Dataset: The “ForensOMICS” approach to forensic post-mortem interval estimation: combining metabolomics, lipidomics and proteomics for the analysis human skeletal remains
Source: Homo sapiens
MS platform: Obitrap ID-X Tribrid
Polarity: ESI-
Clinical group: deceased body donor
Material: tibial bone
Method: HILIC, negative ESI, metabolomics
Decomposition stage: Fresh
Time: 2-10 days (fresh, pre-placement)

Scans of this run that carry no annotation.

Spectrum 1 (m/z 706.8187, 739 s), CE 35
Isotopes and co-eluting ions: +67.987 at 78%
304.915 | 1000
174.956 | 606
434.873 | 429
216.217 | 245
595.100 | 230
107.017 | 205
451.937 | 203
325.205 | 184
363.335 | 179
85.881 | 175
655.548 | 169

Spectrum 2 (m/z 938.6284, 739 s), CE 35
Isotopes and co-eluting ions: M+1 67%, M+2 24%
892.623 | 1000
755.172 | 123
346.184 | 123
603.253 | 117
267.288 | 103
370.826 | 100
313.879 | 100
144.023 | 87
146.106 | 86
114.992 | 82
97.009 | 72
95.032 | 59

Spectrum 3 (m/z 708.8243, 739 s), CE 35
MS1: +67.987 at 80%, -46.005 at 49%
337.125 | 1000
164.927 | 997
539.845 | 933
174.956 | 925
207.013 | 859
643.312 | 819
214.242 | 816

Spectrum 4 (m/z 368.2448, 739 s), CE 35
324.091 | 1000
224.076 | 634
296.096 | 433
142.135 | 379
315.075 | 377
86.992 | 367
130.093 | 310
122.960 | 305

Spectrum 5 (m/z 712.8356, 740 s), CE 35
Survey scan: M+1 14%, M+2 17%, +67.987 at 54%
174.956 | 1000
304.915 | 945
440.888 | 606
670.087 | 365
548.422 | 355
307.218 | 331
262.024 | 329
81.903 | 323
180.177 | 306

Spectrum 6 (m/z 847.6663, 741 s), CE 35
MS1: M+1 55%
669.564 | 1000
627.517 | 928
801.664 | 726
376.794 | 461
449.231 | 406
709.732 | 399
306.287 | 389
644.478 | 366
199.959 | 351
188.849 | 345
253.068 | 345
198.896 | 319
125.089 | 254
124.856 | 251
120.849 | 242
106.964 | 192

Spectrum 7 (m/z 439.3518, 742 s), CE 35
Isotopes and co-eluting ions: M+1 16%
173.405 | 1000
166.924 | 159
298.388 | 139
155.668 | 133
116.235 | 128
135.009 | 123
72.003 | 115
124.644 | 113
92.686 | 104

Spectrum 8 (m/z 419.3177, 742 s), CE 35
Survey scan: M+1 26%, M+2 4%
357.282 | 1000
89.024 | 779
123.091 | 464
147.825 | 463
288.946 | 451
64.043 | 415
165.069 | 399

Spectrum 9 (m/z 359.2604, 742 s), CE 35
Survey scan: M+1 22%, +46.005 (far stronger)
331.265 | 1000
154.898 | 358
297.903 | 314
234.188 | 299
162.922 | 298
349.885 | 268
239.217 | 258
124.986 | 254

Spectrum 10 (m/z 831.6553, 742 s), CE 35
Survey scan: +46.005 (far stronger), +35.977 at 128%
644.162 | 1000
400.097 | 993
362.106 | 921
106.917 | 763
156.898 | 684
95.994 | 500
89.033 | 436

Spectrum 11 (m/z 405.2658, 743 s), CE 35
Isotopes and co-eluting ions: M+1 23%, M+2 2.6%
332.269 | 1000
314.258 | 168
331.266 | 143
202.884 | 132
292.858 | 127
149.008 | 116
74.068 | 99
95.999 | 98

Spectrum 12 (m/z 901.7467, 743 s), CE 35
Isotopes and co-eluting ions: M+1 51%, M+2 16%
845.632 | 1000
644.317 | 874
579.588 | 826
381.758 | 807
468.236 | 742
263.711 | 736
337.147 | 701

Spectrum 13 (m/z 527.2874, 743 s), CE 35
391.232 | 1000
481.283 | 540
319.788 | 286
106.930 | 283
171.093 | 276
257.036 | 236
138.985 | 236

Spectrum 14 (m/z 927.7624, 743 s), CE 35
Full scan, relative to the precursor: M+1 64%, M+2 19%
387.653 | 1000
281.761 | 988
415.876 | 961
889.417 | 894
268.966 | 886
120.034 | 796
126.138 | 607
98.067 | 515
98.110 | 483

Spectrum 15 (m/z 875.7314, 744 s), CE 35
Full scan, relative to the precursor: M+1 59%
402.723 | 1000
650.974 | 931
568.797 | 896
305.185 | 878
284.205 | 875
444.211 | 870
244.753 | 827
132.047 | 664
144.900 | 662
134.133 | 649
101.095 | 560
128.873 | 501

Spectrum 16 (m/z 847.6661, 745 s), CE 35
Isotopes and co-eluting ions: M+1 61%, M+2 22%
669.566 | 1000
801.664 | 546
627.517 | 514
304.090 | 265
300.223 | 246
351.679 | 229
223.774 | 228
245.044 | 222
217.908 | 219
212.241 | 210
106.872 | 174
103.956 | 135

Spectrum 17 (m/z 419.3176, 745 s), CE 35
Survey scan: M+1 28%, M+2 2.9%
89.024 | 1000
357.281 | 838
339.394 | 596
313.687 | 533
106.892 | 474
126.091 | 460
270.855 | 457
114.949 | 424

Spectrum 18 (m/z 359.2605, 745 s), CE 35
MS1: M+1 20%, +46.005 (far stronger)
331.266 | 1000
182.798 | 237
93.108 | 227
111.882 | 224
128.895 | 224
75.883 | 207

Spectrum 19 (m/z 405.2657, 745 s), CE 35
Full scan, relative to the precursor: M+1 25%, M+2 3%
332.269 | 1000
360.263 | 105
331.267 | 75
308.956 | 61
267.888 | 53

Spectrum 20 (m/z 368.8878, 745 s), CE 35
173.410 | 1000
147.315 | 900
164.926 | 897
147.308 | 719
173.401 | 450
147.331 | 338
147.287 | 303
174.955 | 264
147.325 | 248
142.450 | 235
207.361 | 227
126.700 | 215
202.305 | 208
102.493 | 204
113.407 | 199
62.060 | 188
103.703 | 188

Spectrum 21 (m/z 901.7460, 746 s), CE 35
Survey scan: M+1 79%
278.081 | 1000
804.593 | 917
360.143 | 872
517.368 | 849
335.305 | 836
750.780 | 824
151.917 | 656
162.028 | 643
103.031 | 566
100.097 | 516

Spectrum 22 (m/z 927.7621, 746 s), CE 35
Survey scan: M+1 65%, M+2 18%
377.140 | 1000
240.808 | 879
220.246 | 847
167.201 | 786
145.836 | 769
154.168 | 677
132.050 | 674
139.957 | 660

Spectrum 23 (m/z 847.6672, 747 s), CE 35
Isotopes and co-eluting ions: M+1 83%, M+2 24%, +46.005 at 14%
669.565 | 1000
627.519 | 625
801.663 | 618
801.355 | 264
780.754 | 239
345.429 | 225
415.806 | 195
395.905 | 194
299.178 | 191
244.308 | 176
172.119 | 172
100.046 | 143
118.986 | 138
95.972 | 122

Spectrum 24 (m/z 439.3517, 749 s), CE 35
168.003 | 1000
88.928 | 979
75.911 | 946
122.858 | 899
105.092 | 866

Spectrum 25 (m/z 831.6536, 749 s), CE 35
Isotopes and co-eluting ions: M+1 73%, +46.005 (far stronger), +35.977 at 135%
699.557 | 1000
214.767 | 816
224.002 | 749
382.896 | 749
112.985 | 741
154.190 | 717
296.111 | 704
192.859 | 697
225.990 | 692
173.886 | 690
137.867 | 607
115.019 | 550
121.140 | 519
115.915 | 509
135.159 | 507
103.071 | 439

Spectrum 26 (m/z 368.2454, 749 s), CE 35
324.091 | 1000
199.045 | 771
224.076 | 590
72.944 | 552
130.876 | 469

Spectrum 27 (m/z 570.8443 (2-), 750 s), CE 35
173.404 | 1000
304.912 | 893
434.869 | 566
174.955 | 448
392.235 | 201
524.334 | 142
289.481 | 124
212.501 | 112
247.081 | 110
124.623 | 109
199.177 | 107
163.183 | 94
136.587 | 87
106.842 | 84
108.825 | 74
113.355 | 73
116.168 | 72
115.481 | 72
107.882 | 70
107.754 | 61

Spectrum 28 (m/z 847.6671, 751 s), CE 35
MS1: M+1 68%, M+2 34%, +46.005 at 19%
669.566 | 1000
801.662 | 675
627.517 | 466
595.817 | 202
422.699 | 195
310.055 | 169
351.305 | 166
800.673 | 158
312.913 | 156
263.328 | 153
108.949 | 147
150.961 | 131
100.046 | 109
104.032 | 90
98.914 | 88

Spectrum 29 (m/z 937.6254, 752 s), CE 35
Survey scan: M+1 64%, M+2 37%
892.622 | 1000
374.975 | 118
370.304 | 105
920.223 | 105
449.320 | 103
594.424 | 98
106.866 | 88
135.840 | 68
97.870 | 52
97.947 | 47

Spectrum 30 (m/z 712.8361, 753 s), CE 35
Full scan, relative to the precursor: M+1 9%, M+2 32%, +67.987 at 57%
304.915 | 1000
174.956 | 716
372.902 | 215
146.961 | 173
560.137 | 161
399.491 | 150
527.785 | 141
